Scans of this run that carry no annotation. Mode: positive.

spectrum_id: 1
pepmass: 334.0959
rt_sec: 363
masses: [77.0382,105.0326,106.0357,149.0586,150.0625,160.9900,161.9929,179.0005,180.0051,197.0115,215.0220,249.0427,267.0529,327.0531]
heights: [0.037,0.878,0.070,1.000,0.095,0.602,0.055,0.354,0.025,0.179,0.067,0.080,0.061,0.030]

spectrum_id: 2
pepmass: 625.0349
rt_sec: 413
masses: [393.9706,455.9879,475.9947,477.9883,540.0065,558.0167,622.0287,623.0317,625.0350]
heights: [0.025,0.023,0.028,0.043,0.109,0.033,1.000,0.179,0.038]

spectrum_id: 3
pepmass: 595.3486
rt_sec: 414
masses: [247.2100,551.6459,593.3531,593.6850,595.3467]
heights: [0.026,0.028,0.048,0.023,1.000]

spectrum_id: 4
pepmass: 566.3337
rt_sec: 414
masses: [121.0674,144.0752,177.1140,287.1446,451.2299,534.3356,563.4064,563.9933,564.3223,566.3310]
heights: [0.039,0.078,0.052,0.047,0.050,0.046,0.063,0.165,0.087,1.000]

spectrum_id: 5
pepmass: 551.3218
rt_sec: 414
masses: [133.0852,475.2052,549.3173,549.6432,551.3209]
heights: [0.097,0.034,0.156,0.107,1.000]

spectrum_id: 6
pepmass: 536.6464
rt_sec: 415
masses: [121.0638,133.0862,155.0684,495.2503,534.3353,534.6372,534.8378,534.9778,536.6436]
heights: [0.070,0.073,0.057,0.043,0.286,0.139,0.308,0.131,1.000]

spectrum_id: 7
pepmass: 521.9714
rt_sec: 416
masses: [102.0679,121.0626,133.0863,184.0729,337.2068,339.2913,340.2902,343.2273,375.1955,495.2532,518.3788,519.3743,519.9641,520.2927,521.9713]
heights: [0.050,0.083,0.064,0.062,0.064,0.117,0.061,0.052,0.053,0.059,0.101,0.165,0.143,0.161,1.000]

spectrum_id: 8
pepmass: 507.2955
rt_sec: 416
masses: [407.2065,467.1601,505.2851,507.2950]
heights: [0.094,0.092,0.248,1.000]

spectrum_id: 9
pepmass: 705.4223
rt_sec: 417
masses: [85.1013,102.0685,121.0629,133.0840,177.1118,247.2036,365.1351,397.2132,644.0079,663.3903,702.4092,702.9084,705.4214]
heights: [0.006,0.010,0.009,0.026,0.012,0.012,0.012,0.006,0.008,0.005,0.012,0.007,1.000]

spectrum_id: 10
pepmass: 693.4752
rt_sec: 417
masses: [89.0588,121.0632,133.0849,144.0771,165.0891,184.0736,291.2320,337.1015,363.1749,407.1997,451.2320,495.2592,647.3637,661.3970,661.8958,662.3919,690.3879,691.3886,691.8956,693.4771]
heights: [0.013,0.006,0.011,0.012,0.005,0.010,0.013,0.008,0.008,0.007,0.012,0.007,0.006,0.038,0.034,0.013,0.008,0.009,0.006,1.000]

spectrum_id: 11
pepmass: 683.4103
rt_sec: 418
masses: [89.0609,121.0647,133.0850,166.0906,247.2037,267.1729,291.2361,343.2193,640.3537,680.9034,681.4659,683.4078]
heights: [0.013,0.011,0.023,0.006,0.012,0.005,0.007,0.007,0.009,0.013,0.006,1.000]

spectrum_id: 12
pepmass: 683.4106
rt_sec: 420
masses: [247.2013,617.3725,680.3992,683.4109]
heights: [0.019,0.025,0.018,1.000]

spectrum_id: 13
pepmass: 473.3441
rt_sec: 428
masses: [135.0034,473.3445]
heights: [0.008,1.000]

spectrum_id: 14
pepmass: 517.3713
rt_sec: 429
masses: [184.0753,385.1769,517.3712]
heights: [0.009,0.018,1.000]

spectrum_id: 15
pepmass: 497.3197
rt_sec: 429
masses: [89.0594,133.0851,177.1094,397.1732,415.1859,494.3067,494.8065,495.3124,497.3192]
heights: [0.022,0.031,0.021,0.023,0.039,0.038,0.043,0.055,1.000]

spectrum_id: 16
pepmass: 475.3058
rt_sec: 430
masses: [473.3449,475.3055]
heights: [1.000,0.542]

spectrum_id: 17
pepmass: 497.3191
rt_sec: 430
masses: [124.0802,133.0843,379.1566,385.1805,415.1766,494.3041,494.8120,495.3090,497.3190]
heights: [0.011,0.018,0.020,0.025,0.012,0.033,0.014,0.022,1.000]

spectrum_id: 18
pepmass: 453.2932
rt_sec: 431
masses: [385.1667,450.2873,450.7838,451.2953,453.2917]
heights: [0.024,0.028,0.036,0.023,1.000]

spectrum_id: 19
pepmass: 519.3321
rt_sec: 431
masses: [89.0591,385.1810,413.1399,456.1691,516.3218,516.8195,517.3718,519.3304]
heights: [0.019,0.013,0.011,0.011,0.032,0.032,0.555,1.000]

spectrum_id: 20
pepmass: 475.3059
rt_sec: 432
masses: [85.9890,133.0845,341.2060,395.1326,472.2949,472.8037,473.3448,475.3052]
heights: [0.023,0.027,0.026,0.015,0.027,0.041,0.458,1.000]

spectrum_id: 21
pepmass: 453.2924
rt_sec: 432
masses: [89.0577,450.2815,450.7900,453.2912]
heights: [0.021,0.046,0.024,1.000]

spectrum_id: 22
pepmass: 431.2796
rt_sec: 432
masses: [137.0926,311.2924,339.2176,356.1978,428.2678,428.7718,429.2442,429.3175,431.2797]
heights: [0.043,0.061,0.042,0.042,0.062,0.127,0.034,1.000,0.959]

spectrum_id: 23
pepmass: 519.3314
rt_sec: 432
masses: [516.3244,517.3728,519.3315]
heights: [0.017,0.128,1.000]

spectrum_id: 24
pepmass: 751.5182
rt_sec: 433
masses: [751.5184]
heights: [1.000]

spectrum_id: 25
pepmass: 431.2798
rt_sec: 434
masses: [133.0840,189.0449,311.2942,428.2728,428.7724,429.3174,431.2784]
heights: [0.090,0.035,0.055,0.067,0.073,0.286,1.000]

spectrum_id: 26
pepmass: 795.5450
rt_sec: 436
masses: [795.3623,795.5454]
heights: [0.006,1.000]

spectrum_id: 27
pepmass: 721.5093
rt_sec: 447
masses: [80.9472,184.0741,185.0784,719.4595,721.5068]
heights: [0.023,0.026,0.023,0.023,1.000]

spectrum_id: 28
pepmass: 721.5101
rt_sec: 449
masses: [184.0701,721.5087]
heights: [0.047,1.000]

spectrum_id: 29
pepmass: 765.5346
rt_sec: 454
masses: [765.4254,765.5340]
heights: [0.041,1.000]

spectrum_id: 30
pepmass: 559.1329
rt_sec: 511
masses: [225.0629,559.1298]
heights: [0.044,1.000]

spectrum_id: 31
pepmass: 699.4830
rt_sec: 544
masses: [184.0734,438.2883,699.4768]
heights: [1.000,0.053,0.551]

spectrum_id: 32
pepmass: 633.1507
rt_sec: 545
masses: [223.0645,225.0431,286.0097,300.0618,343.0180,355.0711,356.0714,357.0634,361.0303,373.0933,633.1505]
heights: [0.014,0.008,0.009,0.009,0.008,0.013,0.018,0.014,0.009,0.007,1.000]

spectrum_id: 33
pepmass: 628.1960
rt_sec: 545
masses: [147.0640,149.0426,207.0327,209.0316,223.0629,225.0408,266.9980,281.0473,282.0515,285.0077,297.0794,299.0656,355.0695,356.0672,357.0667,358.0652,359.0251,360.0303,371.0981,372.0988,625.0374]
heights: [0.136,0.203,0.132,0.106,0.610,0.278,0.495,0.375,0.141,0.292,0.131,0.281,1.000,0.497,0.222,0.106,0.165,0.128,0.336,0.156,0.192]

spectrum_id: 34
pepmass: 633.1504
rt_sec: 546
masses: [184.8853,633.1469]
heights: [0.054,1.000]

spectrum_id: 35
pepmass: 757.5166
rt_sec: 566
masses: [184.0730,185.0772,284.8145,757.5191]
heights: [1.000,0.055,0.032,0.176]

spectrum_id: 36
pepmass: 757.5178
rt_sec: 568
masses: [124.9989,184.0722,185.0757,757.5177]
heights: [0.031,1.000,0.068,0.204]

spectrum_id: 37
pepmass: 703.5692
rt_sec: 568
masses: [184.0729,185.0733,250.2500,266.2751,346.7889,564.5431,701.5087]
heights: [1.000,0.053,0.071,0.048,0.039,0.055,0.061]

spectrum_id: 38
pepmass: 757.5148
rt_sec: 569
masses: [184.0725,185.0774,757.5237]
heights: [1.000,0.050,0.239]

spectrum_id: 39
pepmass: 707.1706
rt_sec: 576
masses: [108.0848,124.9943,149.0436,184.0709,185.0787,223.0612,225.0638,281.0486,282.0484,285.0092,299.0541,301.0542,355.0680,356.0770,357.0688,373.1063,431.0829,707.1697]
heights: [0.009,0.010,0.009,0.096,0.010,0.019,0.015,0.010,0.010,0.015,0.010,0.014,0.024,0.012,0.020,0.010,0.010,1.000]

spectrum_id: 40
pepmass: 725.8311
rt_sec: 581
masses: [284.8195,585.5149,586.5160,725.8318]
heights: [0.029,0.038,0.028,1.000]

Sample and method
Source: Homo sapiens
MS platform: maXis
Method: C18 RP-UHPLC, positive, Bruker maXis Impact
Material: vaginal swab
Clinical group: pregnant
Treatment: after probiotic supplement
Study: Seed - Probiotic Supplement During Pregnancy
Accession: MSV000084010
